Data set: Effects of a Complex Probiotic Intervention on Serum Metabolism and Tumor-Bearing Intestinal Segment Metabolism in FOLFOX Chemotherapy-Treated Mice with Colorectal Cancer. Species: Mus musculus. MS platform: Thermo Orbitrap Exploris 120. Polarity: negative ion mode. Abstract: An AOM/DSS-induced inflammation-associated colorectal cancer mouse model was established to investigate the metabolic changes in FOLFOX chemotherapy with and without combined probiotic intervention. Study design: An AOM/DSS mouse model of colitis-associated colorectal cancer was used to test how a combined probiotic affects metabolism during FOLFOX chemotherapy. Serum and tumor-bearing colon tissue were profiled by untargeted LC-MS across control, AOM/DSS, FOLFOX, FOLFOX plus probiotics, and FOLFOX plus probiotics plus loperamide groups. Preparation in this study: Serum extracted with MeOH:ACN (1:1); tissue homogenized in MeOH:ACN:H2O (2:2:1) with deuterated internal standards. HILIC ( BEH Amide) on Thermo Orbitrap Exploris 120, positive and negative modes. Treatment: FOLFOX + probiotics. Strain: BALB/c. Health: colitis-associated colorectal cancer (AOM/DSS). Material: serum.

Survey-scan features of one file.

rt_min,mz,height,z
1.64,660.660,1.4e5,-
1.64,920.502,1.2e5,-
1.64,82.394,9.2e4,-
1.65,821.613,1.1e6,1
1.65,942.012,4.2e5,-
1.65,1076.016,1.8e5,-
1.65,893.003,1.4e5,-
1.65,815.481,1.2e5,-
1.65,1183.524,1.1e5,-
1.66,1035.676,2.4e5,-
1.66,903.259,2.2e5,-
1.66,1144.767,1.6e5,-
1.66,1186.518,1.3e5,-
1.67,944.508,8.5e5,-
1.67,979.345,4.8e5,1
1.67,1012.759,2.7e5,-
1.67,930.260,2.6e5,-
1.67,729.500,2.1e5,-
1.67,1052.511,2.1e5,-
1.67,1019.340,1.8e5,-
1.68,946.006,8.8e5,-
1.68,222.026,4.7e5,-
1.68,836.505,3.7e5,-
1.68,1011.759,2.6e5,-
1.68,933.255,2.4e5,-
1.68,1146.265,2.1e5,-
1.68,130.050,1.2e5,-
1.69,117.055,1.9e6,-
1.69,202.108,1.9e6,-
1.69,82.060,8.2e5,-
1.69,981.342,5.6e5,-
1.69,838.503,5.0e5,-
1.69,85.062,3.3e5,-
1.69,983.340,2.9e5,-
1.69,1077.016,2.1e5,-
1.69,319.239,2.1e5,-
1.69,785.999,1.8e5,-
1.70,820.614,1.6e6,-
1.70,71.014,1.0e6,-
1.70,99.008,6.3e5,-
1.70,144.045,5.8e5,-
1.70,711.519,5.2e5,-
1.70,164.839,5.1e5,-
1.70,787.550,4.7e5,1
1.70,162.842,4.4e5,-
1.70,116.035,3.4e5,-
1.70,273.170,2.8e5,-
1.70,145.050,2.7e5,-
1.70,217.029,2.7e5,-
1.70,214.995,2.6e5,-
1.70,315.208,2.2e5,-
1.70,291.208,2.2e5,-
1.71,82.282,1.6e6,-
1.71,883.529,1.6e6,1
1.71,136.891,1.6e6,-
1.71,228.042,1.5e6,-
1.71,250.107,1.4e6,-
1.71,129.019,1.3e6,-
1.71,85.063,1.3e6,-
1.71,191.019,1.3e6,-
1.71,715.569,1.3e6,1
1.71,777.565,1.1e6,1
1.71,779.579,1.1e6,1
1.71,84.839,9.5e5,-
1.71,283.190,9.4e5,-
1.71,749.533,8.9e5,-
1.71,617.271,6.6e5,-
1.71,228.027,6.6e5,-
1.71,75.008,6.6e5,-
1.71,839.499,6.2e5,-
1.71,74.024,6.2e5,-
1.71,339.057,6.2e5,-
1.71,85.175,6.2e5,-
1.71,215.032,6.1e5,-
1.71,713.558,5.5e5,1
1.71,332.076,5.4e5,-
1.71,257.067,4.7e5,-
1.71,135.894,4.6e5,-
1.71,296.099,4.6e5,-
1.71,99.045,4.3e5,-
1.71,303.011,4.2e5,-
1.71,228.008,3.8e5,-
1.71,85.285,3.8e5,-
1.71,195.032,3.7e5,-
1.71,184.385,3.6e5,-
1.71,329.151,3.3e5,-
1.71,299.185,3.2e5,-
1.71,227.043,2.9e5,-
1.71,841.491,2.8e5,-
1.71,713.516,2.7e5,-
1.71,821.508,2.3e5,-
1.71,305.008,2.3e5,-
1.71,173.004,2.2e5,-
1.71,80.965,2.2e5,-
1.71,154.036,2.1e5,-
1.71,840.491,1.9e5,-
1.71,577.373,1.9e5,-
1.71,85.396,1.7e5,-
1.72,285.206,1.4e6,1
1.72,298.069,1.4e6,-
1.72,226.011,1.1e6,-
1.72,263.058,1.0e6,-
1.72,84.951,1.0e6,-
1.72,81.725,9.8e5,-
1.72,112.985,9.7e5,-
1.72,165.019,7.5e5,-
1.72,496.246,6.2e5,-
1.72,243.170,4.8e5,-
1.72,122.975,4.6e5,-
1.72,869.670,4.5e5,1
1.72,538.292,3.7e5,-
1.72,813.606,3.4e5,-
1.72,823.519,3.3e5,-
1.72,82.393,3.1e5,-
1.72,825.518,3.0e5,-
1.72,230.024,2.8e5,-
1.72,105.019,2.3e5,-
1.72,760.520,1.9e5,-
1.72,275.102,1.8e5,-
1.72,76.394,1.7e5,-
1.72,325.183,1.7e5,-
1.73,242.996,1.4e6,-
1.73,163.061,8.3e5,-
1.73,785.577,5.4e5,1
1.73,686.527,5.4e5,-
1.73,593.370,4.5e5,-
1.73,345.169,4.0e5,-
1.73,815.628,3.8e5,-
1.73,843.657,3.4e5,-
1.73,80.391,3.0e5,-
1.73,192.958,2.7e5,-
1.73,119.034,2.2e5,-
1.73,893.581,2.0e5,-
1.73,87.511,1.7e5,-
1.73,155.020,1.3e5,-
1.75,87.045,8.6e5,-
1.75,594.377,5.6e5,2
1.75,87.735,3.3e5,-
1.75,300.065,3.3e5,-
1.75,773.576,2.7e5,1
1.75,142.050,2.6e5,-
1.75,335.100,2.4e5,-
1.75,901.542,2.2e5,-
1.75,822.509,2.1e5,-
1.75,111.019,2.0e5,-
1.75,211.928,1.9e5,-
1.75,281.238,1.7e5,-
1.75,193.001,1.3e5,-
1.75,304.235,1.3e5,-
1.75,288.777,1.2e5,-
1.76,117.055,1.7e6,-
1.76,293.175,1.3e6,-
1.76,223.075,8.0e5,-
1.76,871.687,7.3e5,1
1.76,129.055,6.6e5,-
1.76,923.593,4.3e5,1
1.76,580.863,3.3e5,-
1.76,147.066,3.3e5,-
1.76,221.154,2.6e5,-
1.76,127.948,2.1e5,-
1.76,369.227,1.5e5,-
1.76,311.167,1.5e5,-
1.77,180.033,1.9e6,-
1.77,101.024,1.8e6,-
1.77,577.299,1.8e6,-
1.77,182.075,1.6e6,-
1.77,219.058,1.0e6,-
1.77,131.034,8.8e5,-
1.77,605.298,8.3e5,1
1.77,819.537,6.1e5,-
1.77,605.365,6.1e5,-
1.77,835.512,4.0e5,1
1.77,154.947,3.8e5,-
1.77,819.491,3.6e5,1
1.77,236.104,3.2e5,-
1.77,251.095,2.6e5,-
1.77,112.015,1.9e5,-
1.77,115.003,1.7e5,-
1.77,84.954,1.3e5,-
1.78,819.621,1.8e6,1
1.78,176.038,1.7e6,1
1.78,188.092,1.4e6,-
1.78,843.580,9.4e5,1
1.78,685.524,9.0e5,-
1.78,84.843,8.4e5,-
1.78,94.980,7.5e5,-
1.78,84.396,7.0e5,-
1.78,139.092,5.9e5,-
1.78,744.561,5.6e5,1
1.78,859.554,5.5e5,1
1.78,73.029,5.3e5,-
1.78,884.634,3.3e5,-
1.78,190.396,2.3e5,-
1.79,750.538,1.0e6,-
1.79,253.216,6.1e5,-
1.79,83.063,4.1e5,-
1.79,317.159,3.7e5,-
1.79,130.087,3.5e5,-
1.79,80.391,3.0e5,-
1.79,821.538,2.4e5,-
1.79,852.535,2.0e5,-
1.79,279.242,1.5e5,-
1.80,701.558,1.5e6,1
1.80,853.604,9.1e5,-
1.80,151.039,5.6e5,-
1.80,673.525,4.0e5,-
1.80,789.572,4.0e5,-
1.80,640.412,4.0e5,-
1.80,531.315,3.2e5,-
1.80,674.530,3.1e5,-
1.80,121.029,2.4e5,-
1.80,629.354,2.1e5,-
1.80,518.359,1.7e5,-
1.80,81.505,1.5e5,-
1.81,642.484,1.8e6,1
1.81,666.469,1.7e6,1
1.81,803.588,1.7e6,1
1.81,629.319,1.7e6,-
1.81,481.234,1.3e6,-
1.81,116.928,1.2e6,-
1.81,115.040,1.2e6,-
1.81,588.438,1.0e6,-
1.81,566.323,7.7e5,1
1.81,644.497,5.7e5,-
1.81,187.097,4.7e5,-
1.81,674.402,3.6e5,-
1.81,334.160,3.4e5,-
1.81,1127.659,3.2e5,-
1.81,298.184,2.5e5,-
1.81,145.014,1.6e5,-
1.81,102.019,1.5e5,-
1.81,246.980,1.4e5,-
1.82,624.387,1.4e6,1
1.82,492.344,1.3e6,1
1.82,642.426,1.3e6,1
1.82,457.235,1.2e6,-
1.82,463.281,1.0e6,-
1.82,307.094,8.1e5,-
1.82,529.299,6.7e5,-
1.82,119.016,6.5e5,-
1.82,76.970,6.5e5,-
1.82,522.354,6.3e5,-
1.82,521.359,6.0e5,-
1.82,960.626,5.6e5,1
1.82,1101.657,4.8e5,1
1.82,139.037,4.5e5,-
1.82,215.023,4.2e5,-
1.82,193.050,3.0e5,-
1.82,259.012,2.9e5,-
1.82,606.323,2.4e5,-
1.82,95.980,2.2e5,-
1.83,1079.669,1.6e6,1
1.83,1077.656,1.5e6,1
1.83,97.040,1.0e6,-
1.83,1105.738,9.6e5,-
1.83,616.290,8.2e5,-
1.83,514.305,7.7e5,-
1.83,632.263,6.7e5,-
1.83,1108.708,6.5e5,-
1.83,618.287,5.8e5,-
1.83,634.261,5.7e5,-
1.83,459.250,4.2e5,-
1.83,131.071,3.8e5,-
1.83,622.370,3.4e5,-
1.83,151.947,3.2e5,-
1.83,507.327,3.0e5,-
1.83,669.446,2.9e5,-
1.83,659.281,2.8e5,-
1.83,1067.676,2.6e5,-
1.83,865.644,2.6e5,-
1.83,628.409,2.5e5,-
1.83,863.635,2.3e5,-
1.83,958.613,2.2e5,-
1.83,641.414,2.2e5,-
1.83,519.268,2.2e5,-
1.83,607.334,2.1e5,-
1.83,172.061,1.9e5,-
1.84,583.337,1.9e6,-
1.84,544.315,1.6e6,1
1.84,538.350,1.4e6,1
1.84,552.365,7.1e5,-
1.84,614.394,6.9e5,1
1.84,664.379,6.8e5,-
1.84,146.965,5.5e5,-
1.84,1103.724,5.3e5,-
1.84,1047.638,5.3e5,-
1.84,182.012,4.6e5,-
1.84,652.454,3.9e5,-
1.84,1075.630,3.9e5,-
1.84,932.598,3.6e5,-
1.84,643.309,3.2e5,-
1.84,887.681,3.0e5,-
1.84,844.602,2.8e5,-
1.84,565.361,2.6e5,-
1.84,325.079,1.9e5,-
1.86,638.438,1.7e6,1
1.86,569.363,1.1e6,1
1.86,201.025,1.0e6,-
1.86,1101.710,8.3e5,1
1.86,280.235,7.9e5,-
1.86,155.001,5.7e5,-
1.86,235.973,5.6e5,-
1.86,494.323,4.5e5,-
1.86,216.123,4.3e5,-
1.86,571.334,4.2e5,-
1.86,664.452,4.1e5,-
1.86,596.355,3.8e5,-
1.86,123.902,3.8e5,-
1.86,517.254,3.0e5,-
1.86,244.082,2.8e5,-
1.86,705.515,2.5e5,-
1.86,102.038,2.0e5,-
1.86,600.328,1.9e5,-
1.86,114.056,1.8e5,-
1.86,277.216,1.6e5,-
1.87,1052.642,1.9e6,-
1.87,1049.623,1.5e6,-
1.87,504.308,1.4e6,1
1.87,604.233,6.8e5,-
1.87,612.302,6.5e5,-
1.87,1076.645,6.0e5,-
1.87,588.258,5.8e5,-
1.87,262.059,5.7e5,-
1.87,959.644,5.6e5,-
1.87,628.278,5.4e5,-
1.87,612.260,5.2e5,1
1.87,590.254,4.8e5,-
1.87,606.231,4.7e5,-
1.87,325.088,4.4e5,-
1.87,904.564,4.2e5,1
1.87,660.347,3.9e5,-
1.87,636.420,3.2e5,1
1.87,676.324,3.0e5,-
1.87,570.338,2.8e5,-
1.87,928.564,2.8e5,-
1.87,636.304,2.5e5,-
1.87,227.201,2.3e5,-
1.87,264.056,1.9e5,-
1.88,636.347,1.5e6,1
1.88,1019.607,1.3e6,1
1.88,652.321,1.1e6,1
1.88,226.082,1.1e6,-
1.88,598.370,6.7e5,1
1.88,103.035,6.5e5,-
1.88,156.990,6.5e5,-
1.88,995.607,5.3e5,1
1.88,158.060,4.2e5,-
1.88,816.577,4.2e5,1
1.88,286.103,4.0e5,-
1.88,576.330,3.8e5,-
1.88,138.055,3.5e5,-
1.88,659.511,3.3e5,-
1.88,989.652,3.2e5,-
1.88,528.284,2.9e5,-
1.88,1043.605,2.7e5,-
1.88,615.277,2.7e5,-
1.88,781.434,2.6e5,-
1.88,614.302,2.5e5,-
1.88,161.081,2.4e5,-
1.88,138.587,2.0e5,-
1.88,221.066,1.6e5,-
1.89,462.297,1.5e6,1
1.89,277.082,1.1e6,-
1.89,156.066,8.7e5,-
1.89,1124.645,7.7e5,-
1.89,552.329,6.8e5,1
1.89,708.347,6.7e5,-
1.89,1145.679,5.8e5,-
1.89,537.329,5.1e5,-
1.89,161.045,5.1e5,-
1.89,712.332,3.6e5,-
1.89,975.639,3.5e5,1
1.89,106.041,3.1e5,-
1.89,254.014,2.6e5,-
1.89,248.092,2.6e5,-
1.89,1048.641,2.6e5,-
1.89,657.494,2.5e5,-
1.89,864.573,2.2e5,-
1.89,203.022,2.0e5,-
1.90,552.307,1.6e6,1
1.90,572.348,1.0e6,1
1.90,777.573,8.1e5,-
1.90,303.232,7.4e5,-
1.90,1126.657,7.3e5,-
1.90,1023.638,4.1e5,-
1.90,611.369,3.4e5,-
1.90,588.360,3.0e5,-
1.90,234.975,2.8e5,-
1.90,217.061,2.8e5,-
1.90,113.024,2.4e5,-
1.90,612.328,2.3e5,-
1.90,112.987,1.5e5,-
1.90,88.040,1.5e5,-
1.91,478.292,1.7e6,1
1.91,437.265,1.5e6,-
1.91,664.378,1.4e6,1
1.91,605.322,1.1e6,-
1.91,1101.650,1.0e6,1
1.91,98.024,1.0e6,-
1.91,528.306,9.4e5,-
